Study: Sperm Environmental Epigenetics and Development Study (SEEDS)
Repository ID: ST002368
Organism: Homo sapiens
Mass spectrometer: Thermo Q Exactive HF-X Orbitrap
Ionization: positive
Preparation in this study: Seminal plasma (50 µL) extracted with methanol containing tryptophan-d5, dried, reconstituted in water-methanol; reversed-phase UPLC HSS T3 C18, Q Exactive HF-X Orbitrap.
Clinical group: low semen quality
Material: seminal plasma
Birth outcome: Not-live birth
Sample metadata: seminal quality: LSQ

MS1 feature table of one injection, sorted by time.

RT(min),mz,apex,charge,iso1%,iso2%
7.19,528.268,3.5e6,-,-,-
7.19,752.881,2.3e6,-,-,-
7.19,621.521,1.6e6,-,-,-
7.19,776.400,1.5e6,-,-,-
7.19,136.076,6.9e5,-,-,-
7.21,633.044,2.3e7,-,-,-
7.21,885.057,1.9e7,1,81,-
7.21,632.471,1.3e7,-,-,-
7.21,765.058,1.1e7,-,-,-
7.21,764.891,9.8e6,3,83,-
7.21,749.558,9.5e6,-,-,-
7.21,749.392,8.5e6,3,117,-
7.21,553.789,8.4e6,-,-,-
7.21,642.623,6.5e6,-,-,-
7.21,481.327,5.9e6,1,23,-
7.21,642.766,5.4e6,-,-,-
7.21,899.269,4.7e6,-,-,-
7.21,288.175,4.3e6,2,28,-
7.21,749.224,3.2e6,-,-,-
7.21,211.144,3.1e6,-,-,-
7.21,899.671,2.5e6,-,-,-
7.21,715.890,6.7e5,-,-,-
7.24,633.187,1.0e7,-,-,-
7.24,642.480,4.8e6,-,-,-
7.24,772.396,4.7e6,-,-,-
7.24,749.893,4.4e6,-,-,-
7.24,899.470,3.5e6,-,-,-
7.24,772.229,3.3e6,-,-,-
7.24,899.069,3.2e6,-,-,-
7.24,559.041,2.4e6,-,-,-
7.24,621.320,1.9e6,-,-,-
7.24,621.120,1.7e6,-,-,-
7.24,926.675,1.4e6,-,-,-
7.24,436.269,1.3e6,-,-,-
7.24,392.243,1.0e6,-,-,-
7.24,751.392,1.0e6,2,76,-
7.24,644.194,8.6e5,-,-,-
7.24,668.339,8.3e5,-,-,-
7.27,479.275,2.4e7,1,29,-
7.27,745.721,2.2e7,-,-,-
7.27,894.665,1.8e7,-,-,-
7.27,639.047,1.6e7,-,-,-
7.27,745.053,1.4e7,1,41,-
7.27,639.190,1.4e7,-,-,-
7.27,638.904,1.4e7,-,-,-
7.27,893.863,1.1e7,1,86,-
7.27,639.333,9.1e6,-,-,-
7.27,794.204,8.7e6,-,-,-
7.27,794.003,6.8e6,-,-,-
7.27,559.292,6.7e6,-,-,-
7.27,559.417,6.3e6,-,-,-
7.27,638.760,6.1e6,-,-,-
7.27,794.404,5.4e6,-,-,-
7.27,394.259,4.1e6,1,23,-
7.27,751.559,1.7e6,-,-,-
7.27,548.044,1.4e6,-,-,-
7.27,547.793,1.4e6,-,-,-
7.29,458.221,4.7e6,-,-,-
7.29,621.723,1.3e6,-,-,-
7.29,443.319,8.9e5,-,-,-
7.29,621.923,7.0e5,-,-,-
7.32,440.264,1.3e7,-,-,-
7.32,803.009,3.5e6,-,-,-
7.32,803.210,3.2e6,-,-,-
7.32,217.107,1.4e6,-,-,-
7.32,954.146,1.2e6,-,-,-
7.32,954.313,1.1e6,-,-,-
7.32,671.872,8.2e5,-,-,-
7.34,239.089,5.9e6,-,-,-
7.34,105.073,6.9e5,-,-,-
7.37,408.238,2.2e7,-,-,-
7.37,173.029,2.0e7,-,-,-
7.37,166.985,9.8e6,-,-,-
7.37,624.722,3.4e6,-,-,-
7.37,624.521,1.8e6,-,-,-
7.37,482.278,1.8e6,-,-,-
7.37,208.096,1.6e6,-,-,-
7.37,780.400,1.4e6,-,-,-
7.37,365.193,1.1e6,-,-,-
7.37,226.141,7.2e5,-,-,-
7.37,392.181,6.7e5,-,-,-
7.40,704.128,3.2e6,2,67,-
7.40,140.068,2.5e6,-,-,-
7.42,163.977,1.8e7,-,-,-
7.42,139.073,1.6e7,-,-,-
7.42,620.504,4.0e6,-,-,-
7.42,627.582,2.8e6,-,-,-
7.42,704.379,2.6e6,-,-,-
7.42,620.304,2.4e6,-,-,-
7.42,627.331,2.3e6,-,-,-
7.42,886.056,1.5e6,-,-,-
7.42,259.665,1.0e6,-,-,-
7.42,464.264,8.4e5,-,-,-
7.45,481.291,1.8e7,-,-,-
7.45,479.312,8.5e6,1,27,-
7.45,625.123,3.1e6,-,-,-
7.45,624.923,3.1e6,-,-,-
7.45,525.329,2.5e6,-,-,-
7.45,563.906,2.3e6,-,-,-
7.45,800.400,2.3e6,3,99,-
7.45,655.322,2.2e6,-,-,-
7.45,625.324,1.9e6,-,-,-
7.45,545.811,1.5e6,-,-,-
7.45,520.769,1.3e6,3,48,-
7.45,514.280,1.1e6,-,-,-
7.45,568.276,9.6e5,-,-,-
7.45,625.525,8.9e5,-,-,-
7.47,780.650,2.4e6,2,68,-
7.47,780.902,2.0e6,2,69,-
7.47,505.327,1.6e6,-,-,-
7.47,520.937,8.0e5,-,-,-
7.50,377.157,2.9e6,-,-,-
7.50,636.813,1.9e6,-,-,-
7.50,419.231,1.6e6,-,-,-
7.50,651.845,1.2e6,-,-,-
7.50,651.594,8.7e5,2,106,-
7.50,299.665,7.9e5,-,-,-
7.53,410.253,2.4e7,-,-,-
7.53,163.977,1.8e7,-,-,-
7.53,480.259,1.6e7,1,25,-
7.53,311.196,6.8e6,-,-,-
7.53,436.269,3.6e6,-,-,-
7.53,805.905,3.5e6,-,-,-
7.53,343.151,1.1e6,-,-,-
7.53,779.728,8.5e5,-,-,-
7.55,752.719,4.6e6,-,-,-
7.55,903.061,3.6e6,-,-,-
7.55,902.861,3.3e6,1,24,-
7.55,903.262,3.2e6,-,-,-
7.55,752.551,3.2e6,3,98,-
7.55,903.463,2.7e6,-,-,-
7.55,753.052,2.5e6,-,-,-
7.55,902.660,1.3e6,-,-,-
7.55,752.385,1.3e6,-,-,-
7.55,903.663,1.2e6,-,-,-
7.55,666.854,1.1e6,-,-,-
7.55,440.264,1.0e6,-,-,-
7.55,645.188,9.1e5,-,-,-
7.55,645.474,8.7e5,-,-,-
7.58,506.286,1.4e7,1,27,-
7.58,166.985,1.0e7,-,-,-
7.58,396.274,3.5e6,1,20,-
7.58,773.590,2.6e6,-,-,-
7.58,773.390,2.4e6,-,-,-
7.58,773.791,2.2e6,-,-,-
7.58,598.323,1.8e6,-,-,-
7.61,740.980,2.4e7,-,-,-
7.61,741.180,2.3e7,-,-,-
7.61,741.381,1.9e7,-,-,-
7.61,740.779,1.1e7,-,-,-
7.61,310.188,1.0e7,2,32,-
7.61,926.224,6.8e6,-,-,-
7.61,754.992,2.7e6,-,-,-
7.61,754.791,2.3e6,-,-,-
7.61,498.268,1.8e6,-,-,-
7.61,755.192,1.7e6,-,-,-
7.63,749.985,1.2e7,-,-,-
7.63,749.785,1.1e7,-,-,-
7.63,750.186,9.2e6,-,-,-
7.63,452.264,8.4e6,-,-,-
7.63,749.584,5.9e6,-,-,-
7.63,583.775,4.3e6,2,70,-
7.63,438.285,3.4e6,-,-,-
7.63,777.646,1.5e6,-,-,-
7.63,777.396,1.3e6,-,-,-
7.63,279.152,8.1e5,-,-,-
7.66,508.302,1.6e7,1,28,-
7.66,545.293,1.3e7,-,-,-
7.66,311.196,9.6e6,2,35,-
7.66,465.260,1.0e6,-,-,-
7.66,711.639,6.4e5,-,-,-
7.68,163.977,1.8e7,-,-,-
7.68,482.275,1.2e7,-,-,-
7.68,197.079,4.5e6,-,-,-
7.68,289.183,8.8e5,-,-,-
7.71,173.029,2.0e7,-,-,-
7.71,196.003,1.4e7,-,-,-
7.71,166.985,1.1e7,-,-,-
7.71,134.997,8.0e6,-,-,-
7.71,649.732,5.7e6,-,-,-
7.71,899.460,4.3e6,-,-,-
7.71,899.661,3.7e6,-,-,-
7.71,477.775,3.2e6,2,62,-
7.71,899.260,2.9e6,-,-,-
7.71,477.524,2.8e6,2,82,-
7.71,749.551,2.6e6,3,114,-
7.71,749.719,2.4e6,3,73,-
7.71,899.861,2.2e6,-,-,-
7.71,899.059,1.6e6,-,-,-
7.71,374.200,7.5e5,-,-,-
7.74,617.923,1.7e7,-,-,-
7.74,264.147,2.7e6,-,-,-
7.74,777.147,1.9e6,-,-,-
7.74,776.895,1.8e6,-,-,-
7.74,223.094,7.3e5,-,-,-
7.76,634.333,1.5e7,-,-,-
7.76,634.584,1.1e7,-,-,-
7.76,511.932,1.3e6,3,67,-
7.76,699.641,1.2e6,-,-,-
7.79,274.201,3.1e6,-,-,-
